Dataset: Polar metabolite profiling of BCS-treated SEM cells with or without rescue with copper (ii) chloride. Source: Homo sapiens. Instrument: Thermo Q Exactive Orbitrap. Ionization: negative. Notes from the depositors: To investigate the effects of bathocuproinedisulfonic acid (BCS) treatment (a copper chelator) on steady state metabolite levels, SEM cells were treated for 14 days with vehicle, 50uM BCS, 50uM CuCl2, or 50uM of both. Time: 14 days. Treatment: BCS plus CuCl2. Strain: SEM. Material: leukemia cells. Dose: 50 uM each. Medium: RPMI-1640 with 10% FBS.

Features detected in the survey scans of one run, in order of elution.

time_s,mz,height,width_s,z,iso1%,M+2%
519,249.149,1.9e5,6,-,-,-
519,108.996,1.7e5,18,-,-,-
519,403.110,1.6e5,9,-,-,-
519,383.082,1.5e5,6,-,-,-
519,239.060,1.4e5,18,-,-,-
519,233.047,1.3e5,4,-,-,-
519,241.217,1.2e5,21,-,-,-
519,398.966,1.2e5,7,-,-,-
520,231.062,1.5e6,10,-,-,-
520,396.024,3.9e5,11,-,-,-
521,187.022,1.4e6,18,-,-,-
521,118.051,1.0e6,15,-,-,-
521,123.061,9.3e5,12,-,-,-
521,369.046,7.2e5,13,1,26,-
521,397.111,4.3e5,7,-,-,-
521,376.128,4.0e5,13,-,-,-
521,391.089,3.5e5,13,-,-,-
521,527.104,2.3e5,12,-,-,-
521,264.966,1.3e5,4,-,-,-
522,451.022,1.2e6,10,1,21,16
522,541.099,5.9e5,13,-,-,-
522,513.109,1.6e5,11,-,-,-
522,520.106,1.0e5,12,-,-,-
522,80.965,7.6e5,432,-,-,-
522,84.770,4.3e5,13,-,-,-
522,361.056,3.1e5,13,-,-,-
522,165.262,2.7e5,7,-,-,-
522,145.051,2.7e5,25,-,-,-
522,233.155,2.6e5,25,-,-,-
522,242.176,2.1e5,4,-,-,-
523,355.034,1.9e6,8,1,11,-
523,445.121,1.7e5,7,-,-,-
524,143.108,1.4e6,99,-,-,-
524,166.075,7.0e5,12,-,-,-
524,164.015,6.7e5,10,-,-,-
524,152.989,6.6e5,6,-,-,-
524,151.040,6.6e5,514,-,-,-
524,546.958,5.2e5,12,1,45,-
524,85.029,4.9e5,13,-,-,-
524,131.054,3.3e5,10,-,-,-
524,258.985,3.0e5,27,-,-,-
524,232.066,1.6e5,7,-,-,-
524,417.052,1.5e5,9,-,-,-
525,519.105,4.6e5,13,-,-,-
525,279.036,1.6e5,7,-,-,-
525,395.009,1.3e5,78,-,-,-
525,165.095,2.0e6,12,-,-,-
525,165.050,1.8e6,9,-,-,-
525,309.916,1.4e6,7,1,9,14
525,193.036,4.7e5,21,-,-,-
525,124.023,4.7e5,95,-,-,-
525,339.236,4.5e5,9,-,-,-
525,288.120,4.3e5,6,-,-,-
525,101.004,2.9e5,6,-,-,-
525,351.056,1.7e5,6,-,-,-
525,343.084,1.3e5,10,-,-,-
526,593.942,3.9e5,13,1,31,-
527,238.979,2.7e5,27,-,-,-
527,284.267,2.3e5,4,-,-,-
527,72.993,1.8e5,6,-,-,-
527,431.105,1.7e5,6,-,-,-
527,393.982,1.1e5,19,-,-,-
527,395.064,1.1e5,10,-,-,-
528,610.177,1.8e5,9,-,-,-
528,394.923,1.1e5,34,-,-,-
528,396.970,4.2e5,9,-,-,-
528,227.202,3.5e5,286,-,-,-
528,170.008,3.2e5,13,-,-,-
528,81.046,2.2e5,272,-,-,-
528,201.982,1.9e5,22,-,-,-
528,241.144,1.4e5,4,-,-,-
528,443.047,1.3e5,9,-,-,-
528,259.977,1.2e5,40,-,-,-
528,326.062,1.1e5,24,-,-,-
528,365.995,1.0e5,9,-,-,-
530,212.002,4.5e5,15,-,-,-
530,339.242,2.1e5,5,-,-,-
530,249.171,1.7e5,6,-,-,-
530,158.127,1.6e5,6,-,-,-
530,238.065,1.5e5,8,-,-,-
530,229.959,1.3e5,4,-,-,-
530,291.160,1.2e5,6,-,-,-
530,444.973,1.2e5,34,-,-,-
530,239.129,1.1e5,4,-,-,-
531,339.108,2.4e5,6,-,-,-
531,235.170,2.1e5,52,-,-,-
531,256.096,1.2e6,11,-,-,-
531,197.022,9.4e5,12,-,-,-
531,196.025,6.8e5,10,-,-,-
531,92.047,5.3e5,12,-,-,-
531,371.019,3.7e5,16,-,-,-
531,357.068,3.3e5,16,-,-,-
531,351.094,3.1e5,10,-,-,-
531,193.014,3.1e5,12,-,-,-
531,379.050,2.4e5,10,-,-,-
531,219.071,2.3e5,10,-,-,-
531,207.051,1.7e5,10,-,-,-
531,373.099,1.5e5,6,-,-,-
531,136.033,1.5e5,33,-,-,-
531,303.072,1.4e5,15,-,-,-
531,448.123,1.2e5,7,-,-,-
531,134.865,1.1e5,9,-,-,-
532,335.061,3.3e5,19,-,-,-
532,88.040,1.3e6,13,-,-,-
532,381.085,1.1e6,8,1,16,-
532,325.059,1.0e6,22,-,-,-
532,419.064,9.3e5,12,1,17,-
532,255.992,7.3e5,8,-,-,-
532,308.051,4.6e5,12,-,-,-
532,242.080,3.4e5,9,-,-,-
532,380.089,2.8e5,9,-,-,-
532,418.068,2.7e5,12,-,-,-
532,123.902,2.7e5,37,-,-,-
532,292.072,2.2e5,9,-,-,-
532,561.971,2.2e5,12,1,19,-
532,132.868,1.9e5,18,-,-,-
532,337.095,1.7e5,7,-,-,-
532,280.983,1.6e5,48,-,-,-
532,138.015,1.5e5,10,-,-,-
532,137.007,1.5e5,6,-,-,-
532,127.076,1.4e5,10,-,-,-
532,295.047,1.3e5,31,-,-,-
532,352.057,1.2e5,18,-,-,-
532,130.993,1.2e5,9,-,-,-
534,439.149,1.1e6,9,1,25,-
534,417.988,1.8e5,16,-,-,-
534,166.054,7.9e5,180,-,-,-
534,381.111,4.7e5,9,1,11,-
534,153.019,3.9e5,33,-,-,-
534,223.046,3.8e5,15,-,-,-
534,226.049,2.5e5,9,-,-,-
534,108.996,2.0e5,56,-,-,-
534,130.999,1.7e5,13,-,-,-
534,163.062,1.7e5,12,-,-,-
534,157.051,1.7e5,67,-,-,-
534,179.035,1.6e5,13,-,-,-
534,173.082,1.4e5,42,-,-,-
534,112.986,1.4e5,43,-,-,-
534,397.080,1.3e5,14,-,-,-
534,333.084,1.2e5,7,-,-,-
534,311.062,1.1e5,19,-,-,-
535,425.094,1.7e6,9,1,17,5
535,433.080,1.7e6,10,1,17,-
535,451.073,1.7e6,9,1,18,4
535,119.035,1.3e6,16,-,-,-
535,364.057,8.6e5,13,-,-,-
535,432.084,4.5e5,10,-,-,-
535,312.037,3.6e5,12,-,-,-
535,343.068,3.2e5,15,-,-,-
535,197.046,2.7e5,10,-,-,-
535,353.089,1.6e5,13,-,-,-
535,109.029,1.5e5,12,-,-,-
535,169.051,1.5e5,15,-,-,-
535,290.055,1.4e5,13,-,-,-
535,407.064,1.2e5,8,-,-,-
535,179.056,1.2e5,12,-,-,-
535,271.987,1.0e5,7,-,-,-
537,664.120,9.8e5,10,1,28,-
537,338.017,2.0e5,16,-,-,-
537,241.036,4.7e5,12,-,-,-
537,423.078,3.8e5,12,-,-,-
537,371.047,3.6e5,12,-,-,-
537,136.040,2.3e5,18,-,-,-
537,125.006,1.7e5,9,-,-,-
537,138.002,1.6e5,40,-,-,-
537,421.062,1.6e5,9,1,13,-
537,133.087,1.4e5,12,-,-,-
537,151.025,1.3e5,31,-,-,-
537,144.111,1.3e5,45,-,-,-
537,439.073,1.3e5,6,-,-,-
537,331.555,1.2e5,15,2,47,-
537,322.084,1.2e5,13,-,-,-
537,193.024,1.0e5,10,-,-,-
538,335.095,1.8e5,19,-,-,-
538,141.019,1.7e5,39,-,-,-
538,213.041,1.7e5,31,-,-,-
538,100.986,1.4e5,15,-,-,-
538,74.991,1.3e5,15,-,-,-
538,84.009,1.1e5,19,-,-,-
540,393.068,1.8e5,10,1,15,-
540,299.880,1.2e5,21,-,-,-
540,143.071,2.7e5,608,-,-,-
540,395.083,2.5e5,15,1,41,-
540,499.051,2.4e5,8,1,14,-
540,125.007,2.0e5,7,-,-,-
540,79.957,1.7e5,10,-,-,-
540,286.978,1.7e5,9,-,-,-
540,277.037,1.5e5,24,-,-,-
540,384.060,1.4e5,7,-,-,-
540,273.000,1.2e5,11,-,-,-
540,141.092,1.1e5,13,-,-,-
541,321.081,8.2e5,18,-,-,-
541,261.062,3.8e5,13,-,-,-
541,217.036,1.4e6,15,-,-,-
541,271.004,1.3e6,12,-,-,-
541,249.022,6.8e5,9,-,-,-
541,467.086,3.1e5,22,1,13,-
541,185.082,2.0e5,399,-,-,-
541,521.032,1.4e5,9,1,17,40
541,146.025,1.2e5,19,-,-,-
543,519.980,2.0e5,15,1,19,17
543,354.992,1.2e5,12,-,-,-
543,168.043,9.2e5,13,-,-,-
543,297.883,6.2e5,19,-,-,-
543,87.045,5.1e5,516,-,-,-
543,129.056,3.8e5,599,-,-,-
543,294.055,2.6e5,18,-,-,-
543,394.992,1.8e5,15,-,-,-
543,313.042,1.5e5,15,-,-,-
543,124.988,1.4e5,33,-,-,-
543,293.033,1.4e5,22,-,-,-
543,177.019,1.2e5,7,-,-,-
543,241.012,1.1e5,13,-,-,-
543,275.021,1.1e5,6,-,-,-
543,418.001,1.0e5,6,-,-,-
544,456.087,3.7e5,15,1,17,8
544,475.003,1.2e5,10,-,-,-
544,416.101,2.5e5,24,-,-,-
544,230.986,2.4e5,20,-,-,-
544,397.025,1.3e5,12,-,-,-
544,165.098,1.2e5,6,-,-,-
544,304.036,1.1e5,10,-,-,-
544,207.024,1.1e5,7,-,-,-
544,169.098,1.1e5,7,-,-,-
544,155.072,1.0e5,19,-,-,-
544,244.986,1.0e5,31,-,-,-
546,346.992,7.8e5,24,1,15,6
546,349.078,6.6e5,18,1,15,3
546,305.033,4.6e5,12,1,7,-
546,338.062,3.3e5,19,-,-,-
546,343.052,2.6e5,12,-,-,-
546,319.067,2.5e5,17,-,-,-
546,355.052,2.3e5,9,-,-,-
546,327.057,2.0e5,10,-,-,-
546,345.996,2.0e5,19,-,-,-
546,72.993,1.6e5,18,-,-,-
546,243.071,1.5e5,21,-,-,-
546,288.040,1.3e5,4,-,-,-
546,389.053,1.2e5,19,-,-,-
546,310.021,1.1e5,7,-,-,-
546,155.035,1.1e5,9,-,-,-
546,424.970,1.1e5,15,-,-,-
546,92.022,1.0e5,31,-,-,-
547,335.043,6.4e5,10,-,-,-
547,292.059,4.9e5,7,-,-,-
547,345.083,2.2e5,10,-,-,-
547,253.036,1.1e5,16,-,-,-
547,346.056,9.3e5,10,-,-,-
547,187.025,6.2e5,12,-,-,-
547,212.057,4.0e5,42,-,-,-
547,266.999,1.8e5,10,-,-,-
547,165.048,1.5e5,10,-,-,-
547,334.046,1.5e5,9,-,-,-
547,185.046,1.1e5,16,-,-,-
547,187.061,1.0e5,21,-,-,-
548,242.067,1.2e6,27,-,-,-
548,427.091,1.4e5,12,-,-,-
549,309.047,2.5e5,37,-,-,-
549,309.083,2.0e5,15,-,-,-
549,213.186,1.6e5,48,-,-,-
549,125.036,1.5e5,10,-,-,-
549,333.092,1.3e5,11,-,-,-
549,183.018,1.2e5,9,-,-,-
550,313.113,8.5e5,8,1,11,-
550,289.068,2.7e5,9,-,-,-
550,253.057,7.7e5,12,-,-,-
550,146.059,2.8e5,10,-,-,-
550,307.031,2.7e5,12,-,-,-
550,245.078,2.6e5,9,-,-,-
550,808.177,2.6e5,9,-,-,-
550,314.965,2.3e5,15,-,-,-
550,109.041,1.6e5,12,-,-,-
550,329.088,1.6e5,6,-,-,-
550,787.122,1.5e5,6,-,-,-
550,207.051,1.4e5,13,-,-,-
550,128.055,1.3e5,10,-,-,-
550,163.077,1.1e5,24,-,-,-
550,356.150,1.1e5,9,-,-,-
550,319.029,1.1e5,7,-,-,-
551,497.096,2.9e5,12,1,16,-
551,351.038,2.3e5,43,-,-,-
551,425.073,1.2e5,15,-,-,-
552,540.053,1.5e6,9,1,19,-
552,427.036,3.2e5,13,1,23,10
552,333.027,1.9e5,43,-,-,-
552,830.157,1.5e5,6,-,-,-
552,144.030,1.4e5,37,-,-,-
552,394.938,1.3e5,10,-,-,-
552,426.040,1.2e5,10,-,-,-
552,236.988,1.2e5,18,-,-,-
553,218.067,1.4e6,10,1,9,-
553,273.025,1.3e6,36,-,-,-
553,243.015,1.1e6,10,1,11,-
553,186.005,6.1e5,12,-,-,-
553,171.030,5.4e5,25,-,-,-
553,289.056,4.9e5,16,-,-,-
553,173.046,4.9e5,12,-,-,-
553,371.064,4.9e5,14,1,22,-
553,193.036,4.3e5,18,-,-,-
553,505.013,3.7e5,11,-,-,-
553,185.009,3.2e5,16,-,-,-
553,313.057,2.9e5,18,-,-,-
553,145.051,2.8e5,172,-,-,-
553,373.079,2.3e5,12,-,-,-
553,367.070,2.2e5,12,-,-,-
553,203.020,2.0e5,31,-,-,-
553,271.987,1.9e5,11,-,-,-
553,200.057,1.7e5,10,-,-,-
553,265.036,1.5e5,10,-,-,-
553,73.570,1.3e5,9,-,-,-
553,334.059,1.2e5,13,-,-,-
553,322.058,1.2e5,22,-,-,-
553,232.925,1.1e5,4,-,-,-
553,152.035,1.1e5,13,-,-,-
555,299.098,3.4e5,8,1,8,-
555,395.063,1.2e5,27,-,-,-
555,207.024,1.1e5,12,-,-,-
556,375.057,1.5e5,30,-,-,-
556,251.041,6.3e5,30,1,10,-
556,295.067,2.4e5,21,-,-,-
556,195.030,2.2e5,36,-,-,-
556,100.986,1.5e5,22,-,-,-
556,257.078,1.1e5,9,-,-,-
558,113.036,1.1e6,13,-,-,-
558,114.020,5.7e5,16,-,-,-
558,233.972,5.5e5,22,-,-,-
558,379.089,4.2e5,24,-,-,-
558,153.028,3.8e5,13,-,-,-
558,333.084,2.6e5,10,-,-,-
558,563.950,1.8e5,14,-,-,-
558,258.034,1.7e5,26,-,-,-
558,142.999,1.2e5,22,-,-,-
559,291.072,1.3e5,19,-,-,-
559,285.082,3.7e5,9,-,-,-
559,453.101,1.7e5,9,-,-,-
559,99.045,1.2e5,21,-,-,-
561,257.030,1.6e6,25,-,-,-
561,229.047,1.4e5,11,-,-,-
561,394.992,1.2e5,6,-,-,-
561,122.033,1.2e5,7,-,-,-
562,467.067,1.8e5,16,-,-,-
562,387.058,2.6e5,16,-,-,-
562,154.948,2.3e5,24,-,-,-
562,199.098,1.2e5,22,-,-,-
562,367.052,1.1e5,9,-,-,-
562,345.057,1.1e5,9,-,-,-
562,146.025,1.1e5,16,-,-,-
564,178.036,2.0e5,25,-,-,-
567,155.035,2.0e5,16,-,-,-
567,300.082,1.5e5,6,-,-,-
567,362.041,1.1e5,19,-,-,-
568,231.062,4.5e5,12,-,-,-
568,335.043,7.0e5,13,1,11,-
568,169.026,5.3e5,12,1,20,-
568,215.020,4.5e5,58,-,-,-
568,199.025,3.4e5,46,-,-,-
568,184.979,1.9e5,10,-,-,-
568,381.049,1.9e5,21,-,-,-
568,198.954,1.7e5,40,-,-,-
568,170.046,1.6e5,18,-,-,-
568,403.942,1.5e5,10,-,-,-
568,343.980,1.5e5,10,-,-,-
568,383.047,1.1e5,3,-,-,-
568,416.947,1.1e5,31,-,-,-
569,460.961,1.3e6,7,1,16,13
570,277.057,1.5e6,40,-,-,-
570,255.015,8.3e5,23,1,14,-
570,185.987,6.6e5,10,-,-,-
570,344.977,5.6e5,15,1,9,-
570,625.952,5.3e5,9,1,24,14
570,535.027,4.5e5,15,1,28,16
570,138.986,4.2e5,13,-,-,-
570,175.025,3.7e5,12,-,-,-
570,399.012,3.6e5,7,-,-,-
570,341.052,3.5e5,14,-,-,-
570,422.004,2.6e5,9,-,-,-
570,233.030,2.4e5,12,-,-,-
570,185.969,2.3e5,34,-,-,-
570,389.074,2.2e5,23,-,-,-
570,83.014,2.2e5,46,-,-,-
570,343.032,2.1e5,19,-,-,-
570,259.057,2.0e5,9,-,-,-
570,302.100,2.0e5,7,-,-,-
570,390.982,1.9e5,13,-,-,-
570,139.023,1.8e5,18,-,-,-
570,239.020,1.8e5,18,-,-,-
570,123.045,1.7e5,18,-,-,-
570,359.063,1.7e5,15,-,-,-
570,166.015,1.5e5,48,-,-,-
570,144.067,1.5e5,18,-,-,-
570,401.074,1.4e5,28,-,-,-
570,315.036,1.3e5,6,-,-,-
570,142.999,1.2e5,13,-,-,-
570,627.987,1.1e5,4,-,-,-
571,363.038,4.3e5,18,-,-,-
571,682.133,2.7e5,12,1,29,-
571,333.068,1.2e5,43,-,-,-
571,121.030,1.7e6,167,-,-,-
571,333.047,6.9e5,13,1,24,-
571,243.062,5.6e5,9,-,-,-
